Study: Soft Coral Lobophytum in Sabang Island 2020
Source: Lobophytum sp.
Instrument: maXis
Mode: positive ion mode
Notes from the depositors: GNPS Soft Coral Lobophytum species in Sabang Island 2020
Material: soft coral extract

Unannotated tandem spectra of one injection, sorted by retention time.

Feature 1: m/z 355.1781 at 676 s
355.1770; 100 / 353.1612; 7 / 339.1780; 4 / 265.1319; 5 / 223.0803; 5 / 158.9389; 6 / 123.0149; 4

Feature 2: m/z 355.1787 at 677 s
355.1771; 100 / 353.1585; 14 / 294.0777; 4 / 183.0448; 4 / 181.0609; 6 / 90.9437; 4

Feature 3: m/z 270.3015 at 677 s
270.3011; 100 / 238.1056; 1 / 231.1165; 1 / 230.1217; 2 / 227.2432; 2 / 226.2356; 14 / 203.0481; 1 / 187.2070; 1 / 186.2012; 28 / 184.1818; 1 / 128.1189; 2 / 85.0683; 2 / 83.0514; 1

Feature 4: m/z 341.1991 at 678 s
341.2003; 100 / 339.1822; 24 / 273.0555; 4 / 165.0305; 4 / 153.0287; 4

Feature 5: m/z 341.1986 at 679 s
341.1987; 100 / 339.1825; 26 / 272.2906; 5 / 265.0904; 5 / 251.1443; 5 / 155.1177; 5 / 140.0444; 6 / 112.0475; 5 / 95.0166; 5

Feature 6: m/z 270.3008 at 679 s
270.3013; 100 / 268.2524; 4 / 227.2329; 2 / 226.2356; 18 / 187.2034; 6 / 186.2001; 41 / 184.1880; 4 / 143.0603; 2 / 114.0989; 2 / 102.0981; 5 / 83.0505; 2

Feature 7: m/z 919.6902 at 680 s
919.6893; 100 / 917.7443; 1 / 917.6413; 7 / 905.5208; 1 / 904.5250; 3 / 903.5187; 4 / 646.2454; 1 / 646.2094; 1 / 645.2255; 7 / 644.2311; 8 / 643.2318; 36 / 642.2228; 6 / 628.2224; 3 / 627.2175; 9 / 626.2247; 10 / 625.2214; 32 / 611.2173; 1 / 606.2396; 1 / 595.1899; 1 / 594.1935; 1 / 593.1928; 2 / 585.2231; 1 / 584.2159; 1 / 583.2071; 1 / 582.2036; 1 / 565.2178; 1 / 549.1964; 1 / 537.2012; 1 / 351.0934; 2 / 331.2569; 1 / 323.2882; 1 / 309.2655; 1 / 305.0877; 1 / 269.0671; 1 / 226.9375; 1 / 157.0972; 2

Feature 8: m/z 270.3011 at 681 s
270.3005; 100 / 256.2579; 2 / 230.1254; 2 / 227.2375; 2 / 226.2345; 13 / 187.2078; 2 / 186.2005; 40 / 185.1110; 2 / 184.1870; 2 / 145.0756; 2 / 102.0981; 8 / 97.0686; 2

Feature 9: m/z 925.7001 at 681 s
925.7005; 100 / 923.7053; 2 / 923.5387; 9 / 922.6967; 5 / 922.5394; 10 / 921.6965; 9 / 906.5251; 3 / 905.5275; 5 / 904.5306; 4 / 647.2409; 2 / 647.2001; 1 / 646.2336; 8 / 645.2296; 20 / 644.2330; 17 / 643.2333; 11 / 642.2249; 3 / 629.2222; 3 / 628.2238; 13 / 627.2183; 36 / 626.2271; 28 / 625.2880; 1 / 625.2225; 27 / 624.2395; 1 / 611.2075; 1 / 594.1862; 2 / 593.1910; 3 / 585.2126; 2 / 584.2003; 2 / 583.2013; 2 / 582.1953; 1 / 575.1802; 1 / 574.2061; 1 / 573.1952; 1 / 567.1947; 2 / 538.2050; 1 / 485.2386; 1

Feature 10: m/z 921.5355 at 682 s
921.5365; 11 / 919.6899; 60 / 918.6399; 2 / 917.6500; 2 / 906.5219; 2 / 905.5295; 6 / 904.5250; 6 / 903.5278; 12 / 646.2321; 4 / 645.2322; 19 / 645.1710; 1 / 644.2330; 21 / 643.2346; 46 / 642.2258; 8 / 629.2280; 2 / 628.2206; 12 / 627.2219; 37 / 626.2252; 44 / 625.2205; 100 / 624.2166; 1 / 611.2217; 1 / 595.1849; 3 / 594.1965; 2 / 593.1939; 9 / 585.2097; 2 / 584.2034; 3 / 583.2053; 5 / 582.2046; 2 / 575.1724; 1 / 567.2081; 1 / 566.2033; 3 / 565.2021; 2 / 551.2043; 1 / 549.2064; 1 / 519.1857; 1 / 226.9364; 1

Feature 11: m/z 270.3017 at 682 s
270.3014; 100 / 268.2498; 3 / 254.2334; 2 / 244.2825; 2 / 231.1045; 2 / 227.2377; 4 / 226.2353; 11 / 226.2066; 2 / 204.0437; 2 / 187.2016; 3 / 186.2004; 33 / 184.1833; 5 / 158.0040; 2 / 150.0132; 2 / 102.0971; 4 / 100.0812; 2 / 97.0686; 2 / 96.0490; 2

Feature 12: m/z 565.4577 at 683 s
565.4541; 40 / 563.4413; 100 / 563.3705; 12 / 562.5284; 3 / 562.3631; 2 / 327.3295; 3 / 312.3171; 4 / 310.2950; 8 / 309.2018; 7 / 308.1962; 8 / 307.1920; 9 / 295.0993; 2 / 282.2623; 6 / 277.1262; 3 / 267.2579; 2 / 265.0952; 3 / 264.2537; 5 / 252.2554; 2 / 249.0914; 2 / 237.0941; 4 / 235.1214; 3 / 231.1590; 2 / 226.9323; 6 / 223.0769; 3 / 213.1461; 5 / 197.1188; 3 / 163.0867; 3 / 158.9426; 7 / 145.0742; 3 / 123.0520; 3 / 121.0733; 3 / 119.0565; 4 / 109.0697; 4 / 107.0544; 3 / 90.9447; 4

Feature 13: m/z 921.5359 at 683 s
921.5307; 12 / 919.6838; 11 / 919.5781; 1 / 917.6464; 1 / 906.5120; 2 / 905.5253; 5 / 904.5259; 7 / 903.5220; 12 / 677.2935; 1 / 646.2385; 4 / 645.2333; 17 / 644.2343; 15 / 643.2325; 35 / 642.2227; 11 / 629.2246; 2 / 628.2224; 8 / 627.2188; 34 / 626.2241; 43 / 625.2208; 100 / 613.2042; 1 / 611.2168; 1 / 595.1930; 3 / 594.2041; 2 / 593.1938; 9 / 586.2165; 1 / 585.2083; 1 / 584.2035; 2 / 583.2100; 7 / 582.2044; 3 / 575.1785; 1 / 567.1968; 3 / 566.1960; 2 / 565.2021; 5 / 549.2037; 2

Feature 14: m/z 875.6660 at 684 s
875.6633; 100 / 873.7543; 2 / 873.7008; 1 / 873.6002; 2 / 873.1248; 1 / 872.7554; 2 / 872.5987; 4 / 872.1879; 1 / 871.5814; 2 / 812.4540; 1 / 811.4733; 3 / 603.2791; 2 / 594.2802; 1 / 593.2806; 1 / 534.2479; 1 / 309.2621; 1 / 226.9424; 1 / 221.0985; 1 / 207.9802; 1

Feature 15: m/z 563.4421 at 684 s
563.4415; 100 / 561.5194; 13 / 561.3900; 11 / 561.1160; 4 / 560.5182; 67 / 559.5270; 4 / 358.1610; 3 / 357.1861; 4 / 307.1929; 5 / 303.1533; 3 / 293.1186; 3 / 282.2663; 8 / 267.2519; 5 / 239.1002; 3 / 237.0957; 3 / 226.9328; 10 / 197.1189; 3 / 181.0593; 3 / 133.0738; 4 / 123.0872; 3 / 123.0526; 3 / 121.0755; 6 / 119.0563; 3 / 90.9443; 3 / 81.0352; 3

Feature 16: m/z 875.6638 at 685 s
875.6627; 100 / 873.7382; 2 / 873.6115; 2 / 873.1174; 2 / 872.7473; 1 / 872.6013; 4 / 871.6956; 1 / 871.5872; 1 / 812.4727; 1 / 811.4660; 4 / 603.2871; 2 / 594.2765; 1 / 593.2711; 2 / 592.2552; 1 / 576.4555; 1 / 571.2528; 1 / 534.2579; 2 / 311.2686; 1 / 310.2676; 1 / 309.2623; 1 / 307.2532; 1 / 226.9323; 1 / 224.1764; 1 / 207.9779; 1

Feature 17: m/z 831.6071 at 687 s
831.6170; 100 / 829.6998; 2 / 829.6227; 3 / 828.7115; 1 / 828.6531; 3 / 828.5734; 2 / 828.1349; 1 / 811.6112; 1 / 790.4991; 1 / 775.5378; 2 / 720.4698; 2 / 719.4793; 4 / 658.5090; 1 / 629.0706; 1 / 613.5718; 1 / 607.3370; 1 / 519.3641; 1 / 420.2655; 1 / 387.2404; 1 / 373.1708; 2 / 337.1488; 1 / 309.1726; 1 / 226.9369; 2

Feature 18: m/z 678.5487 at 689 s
678.5486; 100 / 676.6639; 1 / 676.5312; 1 / 675.5954; 1 / 675.5223; 1 / 675.4062; 1 / 663.5325; 1 / 617.5626; 1 / 616.5526; 2 / 615.5510; 13 / 614.5493; 29 / 600.5378; 1 / 424.3079; 2 / 423.3049; 10 / 422.3006; 28 / 420.2833; 1 / 360.3130; 2 / 359.3035; 3 / 358.2997; 14 / 357.1829; 1 / 355.0628; 1 / 344.2912; 1 / 331.2520; 1 / 284.9425; 1 / 279.2192; 1 / 276.2108; 1 / 247.1717; 1 / 237.0945; 1 / 220.1463; 1 / 206.1310; 1 / 150.0638; 1 / 137.0522; 1 / 136.0453; 1

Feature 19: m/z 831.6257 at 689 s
831.6306; 100 / 829.7169; 1 / 829.6467; 2 / 829.5569; 1 / 829.0516; 1 / 828.6953; 2 / 828.6500; 2 / 827.7165; 1 / 720.4680; 2 / 719.4725; 2 / 520.2431; 1 / 419.2509; 1 / 391.2760; 1 / 360.2722; 1 / 285.0828; 1 / 226.9342; 1 / 203.1163; 1

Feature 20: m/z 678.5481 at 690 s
678.5485; 100 / 676.5501; 1 / 675.5150; 1 / 663.5212; 1 / 617.5516; 1 / 616.5521; 2 / 615.5531; 12 / 614.5494; 27 / 425.2948; 1 / 424.2979; 1 / 423.3040; 11 / 422.3012; 33 / 360.3129; 2 / 359.3013; 4 / 358.2991; 14 / 331.2503; 1 / 248.1851; 1 / 220.1453; 1 / 206.1314; 1 / 178.0983; 1 / 158.9390; 1 / 150.0640; 1 / 137.0546; 1 / 136.0456; 1

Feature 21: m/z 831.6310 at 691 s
830.0654; 35 / 829.6205; 91 / 828.7120; 73 / 827.6577; 45 / 761.6146; 36 / 721.5089; 35 / 720.4709; 54 / 719.4885; 100 / 707.5016; 41 / 661.4769; 45 / 645.4302; 34 / 420.2556; 37 / 325.2027; 41 / 268.0768; 58 / 267.0708; 39 / 265.0890; 45 / 265.0581; 33 / 226.9346; 93 / 97.0701; 42

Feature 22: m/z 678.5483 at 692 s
678.5480; 100 / 676.5413; 1 / 675.6111; 1 / 675.4872; 1 / 663.5226; 1 / 616.5502; 3 / 615.5511; 11 / 614.5479; 32 / 600.5323; 1 / 543.5078; 1 / 425.2963; 1 / 424.2968; 2 / 423.3038; 9 / 422.3007; 37 / 407.2808; 1 / 376.3078; 1 / 361.3177; 1 / 360.3147; 3 / 359.3038; 5 / 358.3007; 15 / 331.2569; 1 / 290.2324; 1 / 276.2158; 1 / 220.1495; 1 / 206.1294; 1 / 178.0966; 1 / 150.0653; 3 / 136.0457; 1 / 109.0184; 1

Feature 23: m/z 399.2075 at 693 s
399.2070; 100 / 397.1970; 13 / 341.1981; 7 / 339.1763; 13 / 267.1049; 5 / 209.0578; 7 / 205.0716; 7 / 158.9384; 6 / 123.0138; 6

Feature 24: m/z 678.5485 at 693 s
678.5475; 100 / 676.5847; 1 / 676.5290; 1 / 675.5158; 1 / 675.4363; 1 / 663.5246; 1 / 617.5815; 1 / 616.5527; 2 / 615.5530; 15 / 614.5497; 28 / 614.4726; 1 / 601.5374; 1 / 600.5269; 1 / 543.5146; 1 / 424.3026; 4 / 423.3015; 11 / 422.3008; 42 / 407.2713; 1 / 376.3119; 1 / 361.3201; 1 / 360.3140; 3 / 359.3026; 3 / 358.2999; 17 / 290.2306; 1 / 279.1051; 1 / 277.1627; 1 / 226.9331; 1 / 220.1527; 2 / 206.1341; 1 / 178.0987; 1 / 150.0618; 2 / 136.0458; 3 / 109.0697; 1

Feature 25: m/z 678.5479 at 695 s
678.5481; 100 / 676.5402; 1 / 675.5259; 2 / 616.5566; 4 / 615.5540; 14 / 614.5449; 34 / 543.5186; 1 / 541.4562; 1 / 424.3069; 1 / 423.3039; 11 / 422.3018; 36 / 383.3607; 1 / 376.3145; 3 / 360.3129; 2 / 359.3062; 3 / 358.2994; 19 / 357.1862; 1 / 356.3828; 1 / 346.2982; 1 / 319.1376; 1 / 279.1109; 2 / 265.0921; 1 / 226.9346; 2 / 178.0871; 1 / 158.9431; 1 / 150.0646; 3 / 136.0490; 2

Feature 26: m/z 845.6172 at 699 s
845.6151; 100 / 843.6623; 15 / 843.5754; 1 / 843.5142; 1 / 842.6509; 17 / 839.4947; 1 / 787.5978; 1 / 786.6028; 3 / 785.6009; 7 / 780.5267; 1 / 776.6035; 1 / 741.6033; 3 / 735.4958; 2 / 734.4898; 2 / 733.4836; 4 / 730.5286; 2 / 674.4637; 2 / 673.4697; 1 / 562.3429; 1 / 553.2480; 2 / 535.2336; 6 / 534.2225; 2 / 476.3179; 1 / 409.2290; 1 / 387.0574; 1 / 381.1425; 1 / 297.0812; 9 / 279.0710; 9 / 235.0775; 3 / 233.9970; 1 / 233.0626; 1 / 207.0818; 2 / 189.0667; 1 / 128.1169; 1 / 97.0646; 1 / 90.9466; 1

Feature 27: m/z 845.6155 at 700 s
845.6155; 100 / 843.6578; 12 / 842.6539; 13 / 841.6870; 1 / 825.7016; 1 / 787.6036; 1 / 786.6069; 4 / 785.5904; 8 / 741.6103; 1 / 734.4919; 3 / 733.4906; 5 / 730.5273; 1 / 707.1789; 1 / 675.4802; 1 / 673.4663; 3 / 622.3582; 1 / 561.3406; 1 / 553.2378; 1 / 535.2347; 3 / 534.2296; 1 / 383.3565; 1 / 298.0893; 1 / 297.0845; 7 / 291.1760; 2 / 280.0800; 3 / 279.0739; 10 / 261.0604; 1 / 251.0751; 1 / 235.0776; 1 / 233.0585; 1 / 226.9350; 2 / 207.0817; 1 / 143.0596; 1 / 90.9446; 1

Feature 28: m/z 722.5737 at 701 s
722.5739; 100 / 720.5685; 3 / 720.5169; 2 / 719.5304; 6 / 686.4399; 6 / 685.4353; 22 / 660.5742; 2 / 659.5873; 10 / 658.5786; 25 / 619.2809; 2 / 608.3958; 2 / 590.5549; 2 / 508.0568; 2 / 440.2921; 2 / 439.2919; 6 / 438.2942; 27 / 437.2019; 2 / 376.3039; 2 / 375.2997; 7 / 374.2918; 15 / 355.1766; 3 / 317.1983; 2 / 311.1346; 2 / 226.9289; 3 / 221.0300; 2 / 212.0842; 2 / 184.0501; 3 / 152.0438; 2

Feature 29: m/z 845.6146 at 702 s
845.6157; 100 / 844.0635; 1 / 843.6573; 8 / 842.6577; 12 / 842.5693; 1 / 841.6982; 1 / 788.5623; 1 / 787.5953; 2 / 786.5929; 2 / 785.5970; 7 / 741.6025; 1 / 735.5010; 1 / 734.4918; 3 / 733.4887; 3 / 731.5442; 1 / 730.5205; 1 / 674.4816; 2 / 673.4645; 2 / 562.3429; 1 / 561.3323; 2 / 449.2117; 1 / 310.2569; 1 / 298.0901; 1 / 297.0862; 8 / 280.0761; 2 / 279.0732; 12 / 251.0774; 1 / 235.0781; 2 / 233.0694; 1 / 217.0679; 1 / 207.0817; 2 / 205.0668; 1 / 161.0758; 1

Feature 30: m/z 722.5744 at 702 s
722.5754; 100 / 720.5352; 4 / 719.5450; 4 / 719.4910; 2 / 686.4381; 5 / 685.4385; 22 / 666.4781; 2 / 659.5770; 8 / 658.5722; 18 / 655.5283; 2 / 591.5530; 2 / 551.3373; 2 / 440.2921; 3 / 439.3018; 7 / 438.2940; 27 / 437.1852; 3 / 387.1732; 2 / 383.1627; 2 / 379.2019; 3 / 375.2976; 6 / 374.2928; 10 / 371.2091; 2 / 349.1934; 2 / 323.1396; 2 / 317.1927; 2 / 223.1126; 2 / 184.0513; 2 / 153.0698; 2

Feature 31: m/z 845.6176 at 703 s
845.6174; 100 / 843.6601; 8 / 843.5388; 1 / 842.6576; 10 / 841.6661; 1 / 786.6047; 4 / 785.5972; 5 / 741.6049; 2 / 735.4991; 1 / 734.4899; 2 / 733.4925; 4 / 730.5268; 1 / 674.4727; 1 / 673.4655; 2 / 650.5881; 1 / 561.3376; 1 / 539.3555; 1 / 481.2686; 1 / 477.3175; 1 / 475.3076; 1 / 383.3491; 1 / 339.1767; 1 / 298.0906; 2 / 297.0831; 10 / 295.1392; 1 / 280.0722; 3 / 279.0734; 9 / 261.0665; 2 / 253.0865; 1 / 238.0988; 1 / 235.0800; 3 / 233.0658; 1 / 217.0661; 2 / 207.0807; 2

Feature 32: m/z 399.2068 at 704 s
399.2060; 100 / 397.2888; 7 / 397.1860; 9 / 357.1583; 6 / 340.1845; 9 / 339.1812; 8 / 338.1740; 5 / 337.1643; 5 / 195.0782; 6

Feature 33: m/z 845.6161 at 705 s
845.6154; 100 / 844.0582; 1 / 843.6797; 6 / 843.4871; 1 / 842.6602; 6 / 841.6937; 2 / 787.6342; 1 / 786.5926; 7 / 785.5945; 10 / 741.6187; 1 / 734.4949; 3 / 733.4888; 5 / 674.4697; 2 / 673.4708; 2 / 622.3641; 1 / 561.3472; 1 / 409.2207; 2 / 361.2855; 1 / 335.2057; 1 / 309.1542; 1 / 298.0925; 3 / 297.0835; 13 / 290.1607; 1 / 280.0706; 3 / 279.0723; 15 / 261.0610; 3 / 251.0795; 2 / 235.0750; 1 / 233.0678; 2 / 207.0815; 1 / 71.0498; 1

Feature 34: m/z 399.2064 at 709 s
399.2053; 100 / 397.2853; 9 / 397.1763; 10 / 383.1661; 5 / 341.2014; 9 / 339.1866; 7 / 329.1768; 7 / 207.0805; 5 / 181.0627; 6 / 163.0511; 8 / 101.0406; 7

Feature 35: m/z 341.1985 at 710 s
341.1996; 100 / 339.1849; 18 / 205.0228; 7 / 204.0456; 7 / 193.0650; 5 / 186.9721; 5 / 157.0794; 5 / 134.9769; 5

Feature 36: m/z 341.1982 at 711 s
341.1988; 100 / 339.1808; 18 / 339.1371; 5 / 297.3174; 5

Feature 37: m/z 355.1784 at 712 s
355.1785; 100 / 353.1753; 6 / 339.1804; 6 / 224.0783; 5 / 193.0614; 6 / 181.0630; 7 / 104.9679; 5 / 93.0420; 5

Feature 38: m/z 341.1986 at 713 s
341.1983; 100 / 339.1778; 13 / 209.0589; 4 / 205.0263; 5 / 149.1058; 5 / 137.0687; 6

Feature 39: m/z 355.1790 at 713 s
355.1798; 100 / 226.9377; 5 / 223.0764; 6 / 222.1046; 6 / 189.0715; 6 / 184.9565; 5 / 181.0682; 5 / 163.0469; 6 / 159.0952; 5

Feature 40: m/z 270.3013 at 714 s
270.3006; 100 / 268.2498; 5 / 227.2370; 3 / 226.2352; 25 / 187.2009; 8 / 186.2009; 29 / 184.1828; 3 / 102.0952; 3 / 83.0529; 7
